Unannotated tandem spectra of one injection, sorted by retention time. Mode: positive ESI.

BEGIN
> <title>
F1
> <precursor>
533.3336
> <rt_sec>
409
|MZ|RelativeIntensity|
|---:|---:|
|131.076|5|
|230.121|2|
|259.146|2|
|355.217|5|
|497.321|13|
|497.823|11|
|498.327|3|
|531.326|4|
|531.365|3|
|533.333|100|
END

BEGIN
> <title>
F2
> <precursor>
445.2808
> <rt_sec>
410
|MZ|RelativeIntensity|
|---:|---:|
|135.122|13|
|149.103|49|
|159.121|12|
|165.098|12|
|189.132|15|
|194.114|12|
|201.100|22|
|230.123|13|
|409.269|22|
|445.280|100|
END

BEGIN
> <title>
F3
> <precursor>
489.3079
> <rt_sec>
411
|MZ|RelativeIntensity|
|---:|---:|
|135.124|2|
|147.125|3|
|165.095|3|
|230.122|3|
|375.203|3|
|433.233|3|
|453.297|5|
|453.795|4|
|487.377|24|
|489.309|100|
END

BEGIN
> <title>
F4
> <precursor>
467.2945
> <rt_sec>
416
|MZ|RelativeIntensity|
|---:|---:|
|95.096|3|
|107.093|4|
|149.102|9|
|189.133|7|
|292.303|9|
|337.212|3|
|427.282|4|
|438.794|4|
|465.299|26|
|467.295|100|
END

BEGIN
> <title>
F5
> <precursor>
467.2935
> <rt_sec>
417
|MZ|RelativeIntensity|
|---:|---:|
|147.123|3|
|149.102|13|
|189.135|6|
|292.302|3|
|310.315|3|
|315.235|4|
|412.367|3|
|426.210|3|
|465.298|17|
|467.293|100|
END

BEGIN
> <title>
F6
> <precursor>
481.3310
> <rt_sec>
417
|MZ|RelativeIntensity|
|---:|---:|
|104.115|5|
|165.097|8|
|184.079|7|
|187.043|7|
|224.096|6|
|240.105|5|
|317.251|12|
|318.252|5|
|479.286|5|
|481.330|100|
END

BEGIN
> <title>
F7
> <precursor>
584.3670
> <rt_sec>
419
|MZ|RelativeIntensity|
|---:|---:|
|103.082|3|
|117.100|2|
|131.077|9|
|201.102|1|
|230.122|2|
|519.334|2|
|548.354|29|
|548.858|20|
|549.358|9|
|584.366|100|
END

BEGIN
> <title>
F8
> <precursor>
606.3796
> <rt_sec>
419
|MZ|RelativeIntensity|
|---:|---:|
|131.077|12|
|142.945|3|
|199.027|5|
|259.144|3|
|570.369|21|
|570.872|17|
|571.375|6|
|571.874|3|
|603.393|5|
|606.379|100|
END

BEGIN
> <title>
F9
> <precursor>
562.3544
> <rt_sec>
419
|MZ|RelativeIntensity|
|---:|---:|
|103.082|3|
|131.076|14|
|201.102|3|
|230.121|2|
|259.147|2|
|288.159|2|
|526.340|31|
|526.844|19|
|527.348|7|
|562.354|100|
END

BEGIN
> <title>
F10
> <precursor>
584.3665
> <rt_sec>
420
|MZ|RelativeIntensity|
|---:|---:|
|117.095|1|
|131.077|8|
|189.118|2|
|230.120|3|
|259.142|2|
|548.354|18|
|548.858|11|
|549.359|6|
|549.867|1|
|584.367|100|
END

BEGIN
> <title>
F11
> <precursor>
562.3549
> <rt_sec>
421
|MZ|RelativeIntensity|
|---:|---:|
|103.083|4|
|131.076|11|
|230.122|1|
|259.144|2|
|367.339|2|
|429.304|1|
|526.343|17|
|526.846|15|
|527.346|8|
|562.354|100|
END

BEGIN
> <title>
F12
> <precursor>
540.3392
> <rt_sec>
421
|MZ|RelativeIntensity|
|---:|---:|
|103.082|2|
|131.076|9|
|194.110|1|
|201.102|2|
|230.120|2|
|259.139|2|
|504.330|21|
|504.832|16|
|505.330|5|
|540.341|100|
END

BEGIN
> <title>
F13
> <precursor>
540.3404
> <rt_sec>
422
|MZ|RelativeIntensity|
|---:|---:|
|117.098|1|
|131.078|5|
|259.141|1|
|361.187|2|
|504.330|16|
|504.832|11|
|505.333|4|
|505.830|1|
|511.343|2|
|540.340|100|
END

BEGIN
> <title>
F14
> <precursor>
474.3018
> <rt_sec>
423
|MZ|RelativeIntensity|
|---:|---:|
|159.125|3|
|165.097|6|
|174.094|5|
|194.109|3|
|201.012|3|
|201.104|4|
|438.291|38|
|438.793|25|
|439.296|5|
|474.301|100|
END

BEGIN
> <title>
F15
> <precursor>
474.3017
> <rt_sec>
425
|MZ|RelativeIntensity|
|---:|---:|
|109.108|4|
|131.075|3|
|165.097|5|
|174.097|4|
|201.101|6|
|230.124|4|
|438.291|32|
|438.793|21|
|439.290|8|
|474.302|100|
END

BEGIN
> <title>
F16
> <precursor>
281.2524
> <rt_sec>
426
|MZ|RelativeIntensity|
|---:|---:|
|81.078|4|
|93.077|4|
|95.094|10|
|105.080|6|
|107.095|5|
|147.121|4|
|149.029|5|
|225.190|12|
|239.206|5|
|281.252|100|
END

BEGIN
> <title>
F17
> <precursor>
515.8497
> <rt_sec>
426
|MZ|RelativeIntensity|
|---:|---:|
|87.052|30|
|117.100|27|
|194.112|26|
|321.221|26|
|375.199|45|
|482.317|100|
|482.822|44|
|489.327|57|
|513.364|30|
|514.273|42|
END

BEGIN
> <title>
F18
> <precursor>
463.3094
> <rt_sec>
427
|MZ|RelativeIntensity|
|---:|---:|
|131.076|17|
|147.123|5|
|151.081|100|
|165.097|12|
|191.114|5|
|315.236|5|
|403.235|6|
|433.260|11|
|451.276|6|
|461.265|9|
END

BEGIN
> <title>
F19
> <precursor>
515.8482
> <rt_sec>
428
|MZ|RelativeIntensity|
|---:|---:|
|175.138|50|
|375.201|51|
|433.245|47|
|482.320|100|
|482.820|69|
|489.329|66|
|513.317|61|
|513.353|55|
|514.269|87|
|514.319|45|
END

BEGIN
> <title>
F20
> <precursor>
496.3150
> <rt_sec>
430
|MZ|RelativeIntensity|
|---:|---:|
|161.137|2|
|184.079|4|
|333.241|1|
|389.218|4|
|447.263|2|
|467.311|4|
|467.812|2|
|468.321|1|
|493.293|3|
|496.316|100|
END

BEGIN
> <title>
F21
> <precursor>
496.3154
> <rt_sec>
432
|MZ|RelativeIntensity|
|---:|---:|
|155.018|3|
|165.097|2|
|184.082|3|
|389.218|2|
|467.311|6|
|467.820|4|
|493.292|4|
|493.340|2|
|496.315|100|
END

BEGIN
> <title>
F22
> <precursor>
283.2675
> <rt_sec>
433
|MZ|RelativeIntensity|
|---:|---:|
|81.077|47|
|83.093|52|
|93.077|62|
|95.092|86|
|97.072|46|
|107.093|76|
|121.108|71|
|135.123|100|
|149.139|65|
|281.253|52|
END

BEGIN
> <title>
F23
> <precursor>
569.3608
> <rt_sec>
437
|MZ|RelativeIntensity|
|---:|---:|
|103.046|1|
|117.097|2|
|131.077|1|
|165.096|1|
|313.202|1|
|419.228|1|
|533.348|5|
|533.847|2|
|540.363|2|
|569.361|100|
END

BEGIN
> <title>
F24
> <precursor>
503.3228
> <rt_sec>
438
|MZ|RelativeIntensity|
|---:|---:|
|131.075|6|
|194.108|3|
|201.101|3|
|461.269|3|
|467.311|49|
|467.813|23|
|468.313|8|
|468.815|3|
|501.351|5|
|503.321|100|
END

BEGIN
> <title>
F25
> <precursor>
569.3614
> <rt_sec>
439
|MZ|RelativeIntensity|
|---:|---:|
|117.099|2|
|175.139|2|
|303.145|1|
|477.268|1|
|533.352|3|
|533.856|2|
|535.311|1|
|540.359|2|
|540.860|2|
|569.361|100|
END

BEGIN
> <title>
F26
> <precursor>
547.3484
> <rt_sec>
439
|MZ|RelativeIntensity|
|---:|---:|
|117.097|2|
|375.204|2|
|433.241|2|
|487.284|2|
|505.323|1|
|511.338|2|
|511.841|1|
|518.342|3|
|518.848|2|
|547.348|100|
END

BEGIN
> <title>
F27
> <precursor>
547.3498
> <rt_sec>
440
|MZ|RelativeIntensity|
|---:|---:|
|117.097|2|
|175.139|2|
|184.079|3|
|375.206|2|
|487.283|4|
|491.280|2|
|511.338|2|
|518.343|3|
|523.330|2|
|547.348|100|
END

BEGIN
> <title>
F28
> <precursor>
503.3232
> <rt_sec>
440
|MZ|RelativeIntensity|
|---:|---:|
|131.077|8|
|230.123|5|
|467.312|42|
|467.812|18|
|468.321|8|
|487.313|2|
|500.377|3|
|501.358|5|
|501.388|4|
|503.323|100|
END

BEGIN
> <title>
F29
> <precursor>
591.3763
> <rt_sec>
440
|MZ|RelativeIntensity|
|---:|---:|
|117.096|3|
|131.076|2|
|151.081|5|
|175.140|3|
|405.212|3|
|555.363|5|
|555.864|3|
|562.370|2|
|562.879|2|
|591.374|100|
END

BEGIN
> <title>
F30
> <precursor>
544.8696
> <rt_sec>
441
|MZ|RelativeIntensity|
|---:|---:|
|103.046|73|
|117.097|100|
|175.140|38|
|375.200|61|
|433.243|52|
|487.281|71|
|491.282|55|
|511.345|94|
|518.348|87|
|518.851|48|
END

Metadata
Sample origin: Mus musculus
MS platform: impact
Preparation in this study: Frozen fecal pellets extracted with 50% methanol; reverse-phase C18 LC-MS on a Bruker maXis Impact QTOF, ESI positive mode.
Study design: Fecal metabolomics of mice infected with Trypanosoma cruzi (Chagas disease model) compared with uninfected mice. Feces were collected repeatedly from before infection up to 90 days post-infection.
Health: Chagas disease (infected)
Treatment: Trypanosoma cruzi infection (CL+Luc)
Material: feces
Method: LC-MS C18 positive ESI, maXis Impact
Time: day 49 post-infection
Latitude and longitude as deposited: 32.84 N, 117.26 W
Extract: 50% methanol
Infection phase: post
Accession: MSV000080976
